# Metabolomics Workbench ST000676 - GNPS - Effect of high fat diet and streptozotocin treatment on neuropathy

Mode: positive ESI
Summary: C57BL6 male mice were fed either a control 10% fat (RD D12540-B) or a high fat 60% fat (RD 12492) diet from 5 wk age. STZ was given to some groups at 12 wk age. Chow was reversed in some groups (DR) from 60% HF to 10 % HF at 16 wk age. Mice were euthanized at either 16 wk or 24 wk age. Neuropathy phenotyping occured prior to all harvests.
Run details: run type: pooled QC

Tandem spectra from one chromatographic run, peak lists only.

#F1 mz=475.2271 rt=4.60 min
{419.165, 999}; {475.228, 758}; {418.161, 322}; {417.158, 120}; {363.100, 74}; {147.020, 69}; {335.178, 35}; {362.098, 31}

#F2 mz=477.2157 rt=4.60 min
{417.159, 999}; {335.177, 532}; {361.097, 367}; {279.114, 265}; {271.205, 165}; {305.033, 147}; {223.052, 139}; {215.143, 93}; {477.219, 75}; {243.176, 39}

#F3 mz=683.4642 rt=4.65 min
{623.316, 999}; {683.460, 318}; {622.313, 176}; {567.253, 151}; {511.191, 127}; {510.188, 85}; {566.249, 65}; {621.313, 36}

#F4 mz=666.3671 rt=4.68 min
{621.310, 999}; {666.368, 953}; {509.185, 114}; {565.245, 112}

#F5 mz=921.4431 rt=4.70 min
{643.291, 999}; {921.443, 661}; {301.142, 161}

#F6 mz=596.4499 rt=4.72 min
{596.455, 999}; {417.374, 830}; {151.074, 270}; {561.490, 124}; {543.473, 93}; {543.399, 81}; {441.375, 79}; {579.504, 77}; {180.084, 50}; {561.432, 35}

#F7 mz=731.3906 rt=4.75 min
{731.393, 999}; {111.091, 560}; {713.495, 79}; {184.073, 54}; {621.298, 18}

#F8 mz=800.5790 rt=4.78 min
{782.565, 999}; {800.575, 763}; {184.072, 187}

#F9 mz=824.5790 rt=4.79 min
{806.567, 999}; {824.576, 970}; {184.072, 180}

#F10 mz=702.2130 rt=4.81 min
{702.208, 999}; {371.101, 381}; {355.070, 342}; {445.119, 283}; {429.090, 260}; {644.294, 200}; {341.019, 149}; {667.176, 102}; {281.051, 98}; {643.293, 90}

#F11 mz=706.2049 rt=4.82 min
{706.208, 999}; {373.101, 138}; {646.304, 137}; {86.072, 103}; {357.062, 96}; {343.009, 90}; {433.077, 86}; {447.126, 82}; {375.105, 81}; {432.090, 81}

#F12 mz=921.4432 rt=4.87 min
{643.292, 999}; {921.445, 941}; {301.141, 249}
